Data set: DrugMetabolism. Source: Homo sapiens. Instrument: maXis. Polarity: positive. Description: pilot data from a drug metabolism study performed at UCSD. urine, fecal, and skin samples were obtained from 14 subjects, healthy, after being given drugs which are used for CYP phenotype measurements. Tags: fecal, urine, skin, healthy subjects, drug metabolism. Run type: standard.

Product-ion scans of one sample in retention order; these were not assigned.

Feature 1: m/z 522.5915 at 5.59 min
**tall (25-100%)** 522.599
**short (0-5%)** 111.080 133.983 172.980 236.092 252.986 271.129 292.938 298.349 301.063 312.205 313.291 331.110 349.877 365.726 367.275 389.196 441.805 480.825 507.424 520.126 520.272

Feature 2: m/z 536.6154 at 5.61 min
**tall (25-100%)** 536.612
**medium (5-25%)** 534.600
**short (0-5%)** 123.078 242.850 282.276 283.267 299.303 311.299 340.261 345.276 348.760 349.203 359.786 371.102 375.775 401.721 446.755 474.413 494.225 507.815 516.296 534.505

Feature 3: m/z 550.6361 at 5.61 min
**tall (25-100%)** 550.630
**medium (5-25%)** 144.079 175.075 197.074 223.092 293.212 296.295 337.181 381.292 439.195 547.424
**short (0-5%)** 196.020 196.872 210.076 244.831 267.262 285.131 371.096 434.767 515.404 533.211 547.334

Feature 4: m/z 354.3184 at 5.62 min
**tall (25-100%)** 313.292 331.306 332.309 354.319
**medium (5-25%)** 77.004 95.015 97.046 97.105 111.059 113.079 113.135 117.076 132.090 143.089 147.080 148.085 149.100 245.227 255.874 267.004 293.263 349.311

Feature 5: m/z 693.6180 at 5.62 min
**tall (25-100%)** 693.613
**medium (5-25%)** 269.012 312.285 315.198 343.248 521.774 526.411 550.498 589.341 674.521 675.601 676.601 678.601 691.494
**short (0-5%)** 107.965 208.912 239.233 346.123 377.163 544.922 633.441 677.602

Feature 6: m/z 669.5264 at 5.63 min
**tall (25-100%)** 669.522
**medium (5-25%)** 311.293 339.232 507.415 508.421 666.640
**short (0-5%)** 111.117 192.907 198.067 243.177 333.041 339.067 341.235 374.316 386.263 415.221 509.419 510.907 583.414 611.406 645.601 667.518

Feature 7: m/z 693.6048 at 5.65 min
**tall (25-100%)** 693.615
**medium (5-25%)** 309.282 439.314 441.333 521.894 524.909 676.597 677.589
**short (0-5%)** 282.978 290.935 308.186 315.158 315.837 316.772 327.233 347.115 440.339 487.190 549.508 675.601 677.630 691.501

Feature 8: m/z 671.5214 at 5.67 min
**tall (25-100%)** 339.227 669.524
**medium (5-25%)** 164.983 340.234 507.417 508.416 583.424 651.523 652.507 653.482
**short (0-5%)** 180.983 194.999 197.073 299.130 311.292 471.017 477.080 584.395 622.096 654.525 668.488 669.661

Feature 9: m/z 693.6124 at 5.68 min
**tall (25-100%)** 693.616
**medium (5-25%)** 239.118 311.291 675.605 676.598
**short (0-5%)** 151.036 177.089 244.845 254.827 332.303 352.323 364.781 369.763 383.802 399.224 463.226 525.405 549.491 575.431 577.541 627.142 674.226

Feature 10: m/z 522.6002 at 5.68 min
**tall (25-100%)** 522.597
**short (0-5%)** 80.948 147.080 207.000 234.074 265.138 284.334 285.832 315.184 347.392 353.300 358.830 409.757 423.318 435.346 460.053 507.274 507.422 509.385 519.386 520.091 520.126

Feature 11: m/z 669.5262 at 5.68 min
**tall (25-100%)** 507.415 669.523
**medium (5-25%)** 339.229 340.233 341.223 391.301 508.412 509.414 602.485 644.594 645.582 667.408
**short (0-5%)** 229.006 311.307 339.049 400.199 406.351 449.874 507.372 508.933 601.488 648.499

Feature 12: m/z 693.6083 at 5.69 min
**tall (25-100%)** 693.618
**medium (5-25%)** 675.605 676.607 677.530
**short (0-5%)** 175.089 221.168 275.842 311.296 327.352 365.264 409.252 439.313 442.242 518.892 551.958 563.308 596.623 600.098 626.409 673.612 677.581 690.183

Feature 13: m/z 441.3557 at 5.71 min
**tall (25-100%)** 441.359
**medium (5-25%)** 236.115 240.123 293.150 304.133 326.782 346.793 381.137 399.253 404.319 408.099 438.196 439.235 439.338

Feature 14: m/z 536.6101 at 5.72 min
**tall (25-100%)** 536.613
**medium (5-25%)** 534.592
**short (0-5%)** 148.048 178.063 205.982 212.950 222.941 251.043 254.828 273.794 282.280 311.285 332.303 337.197 381.335 399.218 424.323 440.760 468.796 500.279 533.298 534.387

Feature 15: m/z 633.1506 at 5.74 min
**tall (25-100%)** 633.153
**medium (5-25%)** 374.100
**short (0-5%)** 170.046 182.159 223.064 227.048 254.822 256.996 287.003 299.077 355.070 356.070 357.068 358.074 359.025 365.038 371.101 378.075 391.314 429.944 431.086 463.695

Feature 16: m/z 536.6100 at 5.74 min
**tall (25-100%)** 536.614
**medium (5-25%)** 534.594
**short (0-5%)** 107.967 139.146 262.854 282.283 284.328 299.102 325.145 356.074 366.786 387.030 416.995 418.434 422.231 433.025 451.270 489.801 497.473 498.280 521.399 533.289

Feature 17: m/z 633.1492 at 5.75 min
**tall (25-100%)** 633.151
**short (0-5%)** 149.061 223.062 224.060 225.048 283.046 297.081 298.077 299.079 355.078 357.070 358.064 359.068 361.036 371.103 372.104 373.101 374.102 431.091 444.289 446.122 617.506

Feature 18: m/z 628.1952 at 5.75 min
**tall (25-100%)** 223.063 355.070 356.072 371.102
**medium (5-25%)** 167.062 207.033 225.044 268.002 281.051 285.012 297.082 299.063 300.063 341.016 357.069 359.035 372.102 373.098 430.091 431.086 445.126 447.115

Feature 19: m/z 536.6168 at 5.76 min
**tall (25-100%)** 536.614
**medium (5-25%)** 534.599
**short (0-5%)** 128.954 160.980 189.973 228.998 263.079 264.900 269.867 274.278 282.277 299.309 302.812 381.329 387.318 399.172 428.153 467.410 471.797 497.274 521.499 534.226

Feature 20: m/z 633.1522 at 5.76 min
**tall (25-100%)** 633.150
**short (0-5%)** 144.007 167.057 188.907 223.068 224.066 225.057 300.062 310.845 311.298 320.981 355.072 356.068 357.073 371.111 373.091 374.105 375.100 429.084 446.120 447.120 467.093

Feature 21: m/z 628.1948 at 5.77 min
**tall (25-100%)** 223.063 299.065 355.071 356.072 371.102 372.097 445.114
**medium (5-25%)** 224.076 266.995 281.055 285.007 297.086 351.742 359.028 373.099 391.303 397.312 430.096 447.128 459.848 496.839 612.364

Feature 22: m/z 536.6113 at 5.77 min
**tall (25-100%)** 536.613
**medium (5-25%)** 534.598
**short (0-5%)** 107.965 178.093 190.904 237.071 254.801 256.268 277.191 281.292 295.092 299.315 307.069 309.089 311.304 363.163 370.808 371.882 408.763 441.104 476.340 523.119

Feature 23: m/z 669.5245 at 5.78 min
**tall (25-100%)** 669.523
**medium (5-25%)** 311.297 339.231 507.419 508.418
**short (0-5%)** 175.135 271.120 279.096 283.217 285.138 311.020 340.227 357.219 399.191 509.424 515.771 643.630 644.593 651.510 653.482 666.599 667.634

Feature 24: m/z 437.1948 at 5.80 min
**tall (25-100%)** 437.193
**medium (5-25%)** 80.946 136.046 149.028 205.129 233.003 257.963 267.125 294.825 323.125 326.118 353.185 367.303 376.188 379.356 381.188 391.770 393.242 435.201 435.258 435.301
**short (0-5%)** 434.366

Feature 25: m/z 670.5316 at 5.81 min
**tall (25-100%)** 339.227 507.415 508.416 670.530
**medium (5-25%)** 509.405 559.822 643.569 653.490 654.489
**short (0-5%)** 162.906 194.995 281.102 282.099 302.818 339.327 348.905 353.812 435.278 567.381 638.470 667.519 668.551

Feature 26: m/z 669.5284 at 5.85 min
**tall (25-100%)** 669.522
**medium (5-25%)** 339.230 415.225 507.417 508.419
**short (0-5%)** 166.100 179.002 200.978 253.146 311.286 313.083 323.100 340.230 429.085 439.990 469.002 509.431 513.082 643.585 652.518 667.497 667.640

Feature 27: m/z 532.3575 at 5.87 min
**tall (25-100%)** 80.948 119.084 184.982 259.904 284.337 287.126 307.112 308.162 337.861 342.798 348.174 363.171 364.179 367.248 382.255 415.023 426.798 474.401 477.238 489.808 530.403 532.356

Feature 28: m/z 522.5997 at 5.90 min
**tall (25-100%)** 522.598
**short (0-5%)** 162.997 178.900 190.898 190.968 200.956 204.099 207.049 226.947 255.097 270.322 284.331 383.315 384.154 411.158 439.787 443.779 445.310 507.418 508.417 509.398 519.346

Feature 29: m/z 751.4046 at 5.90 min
**tall (25-100%)** 709.376 710.385 711.385
**medium (5-25%)** 80.941 140.066 253.251 254.831 272.982 278.984 303.968 365.130 413.262 455.242 493.828 526.676 624.327 627.581 703.798 705.016 710.284 712.400 718.030

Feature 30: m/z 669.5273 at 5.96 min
**tall (25-100%)** 507.419 669.525
**medium (5-25%)** 339.230 508.416 651.524
**short (0-5%)** 184.889 210.992 238.019 267.102 283.100 289.114 311.296 340.228 340.246 501.815 509.425 583.421 622.027 629.010 653.503 666.628 667.645

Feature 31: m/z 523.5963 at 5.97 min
**tall (25-100%)** 523.603
**medium (5-25%)** 80.947 196.865 208.914 271.319 298.360 378.330 507.408
**short (0-5%)** 136.050 183.065 215.180 240.270 259.251 262.972 268.227 346.966 381.292 452.996 481.275 496.211 509.664 520.620

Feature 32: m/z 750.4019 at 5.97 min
**tall (25-100%)** 709.380 710.386 711.373 712.393
**medium (5-25%)** 117.958 269.093 272.184 272.865 305.130 324.078 335.136 337.242 342.777 409.843 422.728 434.958 496.675 596.000 694.357 712.273 713.369 748.524

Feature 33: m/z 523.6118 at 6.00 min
**tall (25-100%)** 80.950 167.059 190.902 259.261 270.313 281.145 305.027 309.124 311.123 351.979 355.759 361.938 408.730 450.788 486.681 499.315 505.412 507.423 508.421 520.581 521.395 521.878

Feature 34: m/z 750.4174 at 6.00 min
**tall (25-100%)** 709.381 710.379 711.377
**medium (5-25%)** 185.901 196.863 242.848 288.999 342.792 344.024 365.963 387.204 413.051 460.690 488.733 538.989 571.984 660.868 693.350 697.497 712.390 713.385 748.597

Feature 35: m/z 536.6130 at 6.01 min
**tall (25-100%)** 536.614
**medium (5-25%)** 282.278 534.592
**short (0-5%)** 80.948 107.966 255.812 274.270 274.904 281.296 283.279 299.305 300.315 300.829 339.013 340.920 410.940 438.177 453.805 471.787 490.837 528.804 532.279

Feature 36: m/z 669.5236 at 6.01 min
**tall (25-100%)** 339.231 507.416 669.525
**medium (5-25%)** 179.000 311.306 508.427
**short (0-5%)** 80.948 86.087 123.997 164.984 197.012 255.082 267.123 283.803 341.238 348.038 424.735 441.247 454.673 509.415 602.487 653.503

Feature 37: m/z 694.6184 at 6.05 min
**tall (25-100%)** 676.601 694.615
**medium (5-25%)** 80.948 121.013 137.009 173.114 211.134 291.117 327.012 337.136 349.122 370.754 426.433 503.092 516.655 518.652 526.963 557.911 639.777 650.322 675.610 677.583

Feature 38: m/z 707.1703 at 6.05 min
**tall (25-100%)** 707.169
**short (0-5%)** 189.896 225.067 241.050 264.271 284.818 300.816 301.058 342.023 357.071 358.064 371.104 372.101 373.111 374.102 435.026 446.125 485.726 559.520 644.006 665.591 670.751

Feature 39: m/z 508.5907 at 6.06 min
**tall (25-100%)** 508.585
**short (0-5%)** 140.903 152.079 156.954 184.890 206.894 257.294 264.116 270.970 283.269 284.328 314.757 334.813 334.861 343.002 455.039 460.175 478.819 491.519 506.084 506.473

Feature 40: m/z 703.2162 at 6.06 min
**tall (25-100%)** 223.063 266.998 281.050 297.083 355.070 359.031 371.103 372.100 373.104 429.086 445.122
**medium (5-25%)** 283.049 299.067 341.024 344.022 356.070 360.026 374.091 430.091 431.085 432.106 447.122

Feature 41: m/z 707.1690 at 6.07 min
**tall (25-100%)** 707.170
**short (0-5%)** 207.036 223.065 225.063 281.052 297.085 355.071 356.073 357.072 358.068 359.029 371.102 372.106 373.104 374.097 379.253 431.082 447.128 523.148 642.570 644.028 653.600

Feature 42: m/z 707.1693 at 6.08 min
**tall (25-100%)** 707.170
**short (0-5%)** 223.069 224.067 227.027 285.992 299.065 301.065 353.164 355.074 356.064 373.104 379.322 421.753 431.081 443.502 444.199 445.116 447.111 610.995 618.839 637.559 691.608

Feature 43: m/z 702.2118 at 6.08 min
**tall (25-100%)** 223.064 281.051 355.073 371.102 372.106 429.085 430.092 445.123 643.993
**medium (5-25%)** 258.827 261.838 297.088 299.064 356.066 358.069 359.032 370.982 374.107 416.027 431.083 446.119 479.026

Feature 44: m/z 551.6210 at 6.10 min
**tall (25-100%)** 107.965 148.035 187.097 187.994 231.783 251.140 274.838 281.295 282.282 296.257 297.262 298.347 299.309 363.083 381.309 414.847 467.677 490.760 497.390 501.525 548.734 549.378

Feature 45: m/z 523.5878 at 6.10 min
**tall (25-100%)** 138.905 181.950 190.052 208.913 274.775 280.800 283.321 290.819 334.819 344.917 356.752 369.054 390.127 399.752 407.189 419.174 460.978 464.221 495.834 507.410 508.426 520.572

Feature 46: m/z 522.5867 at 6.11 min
**tall (25-100%)** 107.966 134.910 156.990 187.985 196.866 198.872 233.900 255.924 272.145 298.363 326.777 340.831 342.918 371.868 437.168 437.208 459.818 496.844 499.796 507.402 519.259 520.580

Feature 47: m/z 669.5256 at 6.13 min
**tall (25-100%)** 669.522
**medium (5-25%)** 507.407 508.415 666.642
**short (0-5%)** 82.946 150.049 153.060 164.983 190.909 194.994 320.876 339.232 342.228 429.086 430.073 445.726 482.909 509.422 567.385 602.492 651.508 652.527

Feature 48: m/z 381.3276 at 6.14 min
**tall (25-100%)** 381.333
**medium (5-25%)** 80.948 141.089 145.039 170.958 197.028 251.144 291.185 307.789 311.126 314.009 320.001 321.089 321.310 325.172 335.128 338.347 345.168 363.001 378.008 379.029 379.211

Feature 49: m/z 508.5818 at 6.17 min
**tall (25-100%)** 508.582
**short (0-5%)** 184.893 218.926 242.851 244.851 253.144 256.290 264.050 267.122 273.865 284.813 285.336 329.906 345.997 396.971 400.353 418.786 438.217 446.820 471.817 487.215 506.699

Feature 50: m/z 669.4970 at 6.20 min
**tall (25-100%)** 179.005 249.074 311.291 339.226 340.234 368.393 374.964 410.852 415.227 443.229 507.417 508.423 651.511 653.521
**medium (5-25%)** 123.118 184.049 249.854 359.034 430.890 437.181 601.500 627.389

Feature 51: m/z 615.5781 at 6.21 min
**tall (25-100%)** 615.586
**medium (5-25%)** 80.948 184.892 346.946 537.443 560.539 613.430
**short (0-5%)** 140.906 179.188 190.903 241.842 244.852 272.929 374.036 406.864 428.091 442.298 458.902 471.979 488.094 526.832 544.037

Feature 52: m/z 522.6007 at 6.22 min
**tall (25-100%)** 522.599
**short (0-5%)** 162.902 270.321 276.857 284.329 299.124 354.988 367.775 459.826 462.811 476.002 496.835 507.420 510.396 518.673 520.349 520.387 520.573

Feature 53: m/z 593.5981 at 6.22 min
**tall (25-100%)** 309.329 310.313 327.331 328.342 593.602
**medium (5-25%)** 116.089 204.990 254.809 258.824 264.848 284.304 311.316 336.993 355.072 475.830 486.873 508.411 560.096 567.003 573.068 590.621 591.372

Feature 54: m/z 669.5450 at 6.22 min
**tall (25-100%)** 179.000 213.002 298.772 339.229 340.236 507.417 508.416 655.496 667.514
**medium (5-25%)** 164.984 184.881 306.213 340.930 342.772 359.039 415.215 425.985 455.780 507.322 520.666 583.428 666.610

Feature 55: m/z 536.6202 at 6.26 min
**tall (25-100%)** 536.614
**medium (5-25%)** 282.282
**short (0-5%)** 90.977 213.978 218.868 237.120 241.948 256.271 280.868 281.299 283.276 284.335 299.308 300.306 326.870 365.164 368.973 371.109 471.789 532.194 534.395 534.592

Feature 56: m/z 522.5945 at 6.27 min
**tall (25-100%)** 522.598
**medium (5-25%)** 381.295
**short (0-5%)** 82.916 90.975 163.077 171.033 191.127 202.861 208.895 209.086 284.332 296.339 311.804 330.848 343.225 386.106 401.830 432.363 432.972 453.415 480.027 505.391

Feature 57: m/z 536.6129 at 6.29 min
**tall (25-100%)** 536.614
**medium (5-25%)** 282.280 299.308
**short (0-5%)** 174.866 240.075 254.270 281.297 284.332 365.841 408.774 461.952 471.795 477.294 489.805 496.990 497.286 499.273 520.273 531.397 533.303 534.601 534.668

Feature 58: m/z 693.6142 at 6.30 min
**tall (25-100%)** 693.614
**medium (5-25%)** 80.950 164.078 223.082 294.957 579.268 580.253 637.155 675.610 676.592 679.629
**short (0-5%)** 200.949 207.209 259.135 259.239 272.967 342.769 440.317 523.419 627.024 650.925 691.481

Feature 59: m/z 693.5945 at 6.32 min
**tall (25-100%)** 294.966 299.125 438.135 439.312 440.322 499.266 675.596 676.602 677.581 678.606
**medium (5-25%)** 160.120 184.887 333.279 341.145 441.298 597.914 609.329 633.107 658.176 674.616 691.337 691.466

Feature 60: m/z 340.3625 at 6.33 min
**tall (25-100%)** 340.362
**medium (5-25%)** 100.074 109.096 114.078 125.139 139.967 170.157 172.168 177.153 185.174 191.174 219.213 283.283 303.307 304.305 321.126 321.317 338.343
**short (0-5%)** 90.976

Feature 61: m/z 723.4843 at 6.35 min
**tall (25-100%)** 685.438 686.435
**medium (5-25%)** 308.024 551.313 607.390 608.399 663.452 664.466 665.469
**short (0-5%)** 156.999 193.017 242.807 328.334 384.149 439.202 467.568 495.228 552.337 608.003 685.353 685.663 703.446

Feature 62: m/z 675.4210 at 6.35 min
**tall (25-100%)** 675.424
**medium (5-25%)** 123.086 137.009 193.053 198.862 256.828 283.838 300.902 324.330 363.856 370.241 410.871 433.372 457.269 490.031 490.964 549.287 560.128 616.610 663.450 672.530 673.501

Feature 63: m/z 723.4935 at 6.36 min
**tall (25-100%)** 663.455 685.437 686.437
**medium (5-25%)** 440.210 495.261 496.273 551.328 607.399 664.456
**short (0-5%)** 277.135 327.076 337.116 340.967 416.769 439.208 608.397 611.415 648.519 652.343 653.726 684.116 697.802
